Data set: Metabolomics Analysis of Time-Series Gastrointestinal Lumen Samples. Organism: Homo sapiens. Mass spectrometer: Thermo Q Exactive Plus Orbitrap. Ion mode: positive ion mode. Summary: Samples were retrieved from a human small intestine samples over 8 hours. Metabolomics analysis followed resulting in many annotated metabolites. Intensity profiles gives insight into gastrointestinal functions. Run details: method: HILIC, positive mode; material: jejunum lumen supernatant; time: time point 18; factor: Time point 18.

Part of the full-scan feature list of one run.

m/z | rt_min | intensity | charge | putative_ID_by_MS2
102.1280 | 5.27 | 2.6e6 | - | C6H16N+
86.0966 | 5.30 | 1.2e7 | 1 |
88.0759 | 5.30 | 3.3e6 | - |
118.0654 | 5.31 | 3.1e6 | - |
86.0966 | 5.31 | 1.5e7 | 1 |
113.1637 | 5.34 | 8.7e7 | 1 |
482.2947 | 5.34 | 3.9e6 | 1 |
464.2841 | 5.34 | 2.8e6 | 1 |
104.1072 | 5.36 | 2.7e8 | 1 | C5H14NO [M]+
416.3170 | 5.36 | 2.1e7 | 1 | C26H42NO3+
105.1105 | 5.36 | 1.6e7 | 1 |
108.1323 | 5.36 | 6.0e6 | 1 |
88.0759 | 5.37 | 3.4e6 | - |
158.0275 | 5.38 | 7.7e6 | - |
122.0967 | 5.38 | 5.6e6 | - | C8H12N+
141.0007 | 5.38 | 2.8e6 | - |
158.0274 | 5.42 | 7.3e6 | - |
568.3413 | 5.43 | 3.5e6 | 1 |
88.0759 | 5.44 | 3.2e6 | - |
544.3411 | 5.45 | 1.2e7 | 1 |
118.0654 | 5.46 | 3.0e6 | - |
522.3568 | 5.47 | 1.1e7 | 1 | C26H53NO7P+
542.3253 | 5.47 | 2.5e6 | 1 |
72.0810 | 5.49 | 1.1e7 | 1 |
88.0759 | 5.50 | 3.0e6 | - |
520.3410 | 5.51 | 2.9e7 | 1 | C26H50NO7P [M+H]+
246.1707 | 5.51 | 1.1e7 | 1 |
496.3411 | 5.52 | 5.2e6 | 1 | C24H51NO7P+
545.3636 | 5.53 | 2.8e6 | 1 |
517.3318 | 5.54 | 1.7e8 | 1 |
464.2840 | 5.54 | 1.5e8 | 1 |
500.3052 | 5.54 | 1.2e8 | 1 |
482.2946 | 5.54 | 6.9e7 | 1 |
524.3723 | 5.56 | 5.1e7 | 1 | LPC 18:0, C26H54NO7P [M+H]+
166.0728 | 5.57 | 3.4e6 | 1 | C6H8N5O+
522.3567 | 5.58 | 3.7e7 | 1 | LPC 18:1, C26H52NO7P [M+H]+
510.3567 | 5.59 | 4.1e7 | 1 |
520.3410 | 5.61 | 1.2e7 | 1 | LPC 18:2, C26H50NO7P [M+H]+
496.3409 | 5.62 | 3.3e8 | 1 |
554.3942 | 5.62 | 4.3e6 | 1 |
124.0827 | 5.62 | 3.6e6 | - |
518.3223 | 5.63 | 2.5e6 | 1 |
494.3254 | 5.65 | 2.0e7 | 1 |
85.1323 | 5.65 | 3.3e7 | 1 |
482.3253 | 5.65 | 6.5e6 | 1 |
522.3259 | 5.65 | 3.2e6 | 1 |
118.0654 | 5.65 | 2.9e6 | - |
575.3739 | 5.66 | 2.1e7 | 1 | C29H55N2O7S+
558.3472 | 5.66 | 3.8e6 | 1 | C29H52NO7S+
540.3366 | 5.66 | 3.6e6 | 1 | C29H50NO6S+
603.4054 | 5.66 | 3.1e6 | 1 |
85.1324 | 5.67 | 3.3e7 | 1 |
83.0606 | 5.67 | 3.3e6 | - |
468.3097 | 5.69 | 5.1e6 | 1 | LPC 14:0, C22H46NO7P [M+H]+
88.0759 | 5.69 | 3.0e6 | - |
76.0759 | 5.70 | 8.5e6 | 1 |
122.0967 | 5.70 | 3.9e6 | - | C8H12N+
279.1712 | 5.71 | 3.4e6 | 1 |
118.0654 | 5.73 | 3.1e6 | - |
88.0759 | 5.74 | 3.1e6 | - |
556.3318 | 5.74 | 2.5e6 | 1 | C29H50NO7S+
464.3018 | 5.75 | 4.6e6 | 1 | C26H42NO6+
83.0605 | 5.77 | 3.0e6 | - |
279.1711 | 5.79 | 5.1e6 | 1 |
88.0759 | 5.83 | 3.0e6 | - |
83.0606 | 5.84 | 3.0e6 | - |
232.1549 | 5.87 | 2.6e7 | 1 | C11H22NO4+
466.2940 | 5.87 | 4.5e6 | 1 | LPE 17:1, C22H44NO7P [M+H]+
88.0759 | 5.87 | 3.6e6 | - |
122.0967 | 5.89 | 3.5e6 | - | C8H12N+
88.0759 | 5.89 | 3.1e6 | - |
241.2042 | 5.95 | 8.5e6 | 2 |
441.3083 | 6.03 | 2.6e6 | 1 |
74.0966 | 6.05 | 2.6e6 | - |
265.1191 | 6.08 | 3.0e6 | 1 |
88.0759 | 6.09 | 2.9e6 | - |
74.0966 | 6.11 | 2.7e6 | - |
88.0759 | 6.21 | 2.9e6 | - |
245.1867 | 6.22 | 5.4e6 | 1 |
342.2396 | 6.22 | 2.7e6 | 1 |
74.0966 | 6.23 | 3.4e6 | - |
524.3705 | 6.27 | 1.4e7 | - |
466.3173 | 6.29 | 5.7e8 | 1 | glycocholic acid, C26H43NO6 [M+H]+
483.3438 | 6.29 | 1.8e8 | 1 | C26H47N2O6+
448.3067 | 6.29 | 1.6e8 | 1 | glycocholic acid, C26H43NO6 [M+H-H2O]+
430.2961 | 6.29 | 1.1e8 | 1 | C26H40NO4+
412.2855 | 6.29 | 3.8e7 | 1 | C26H38NO3+
116.5769 | 6.29 | 6.2e6 | - |
116.5795 | 6.29 | 4.3e6 | - |
533.3267 | 6.29 | 1.8e8 | 1 |
516.3001 | 6.29 | 2.9e7 | 1 |
498.2894 | 6.29 | 2.8e7 | 1 |
480.2789 | 6.29 | 1.8e7 | 1 |
462.2683 | 6.29 | 1.2e7 | 1 |
337.2532 | 6.29 | 2.5e6 | 1 | C24H33O+
525.3741 | 6.32 | 4.3e6 | - |
74.0966 | 6.32 | 2.8e6 | - |
510.3548 | 6.32 | 4.7e6 | - |
100.0759 | 6.35 | 7.9e6 | - |
88.0759 | 6.35 | 2.7e6 | - |
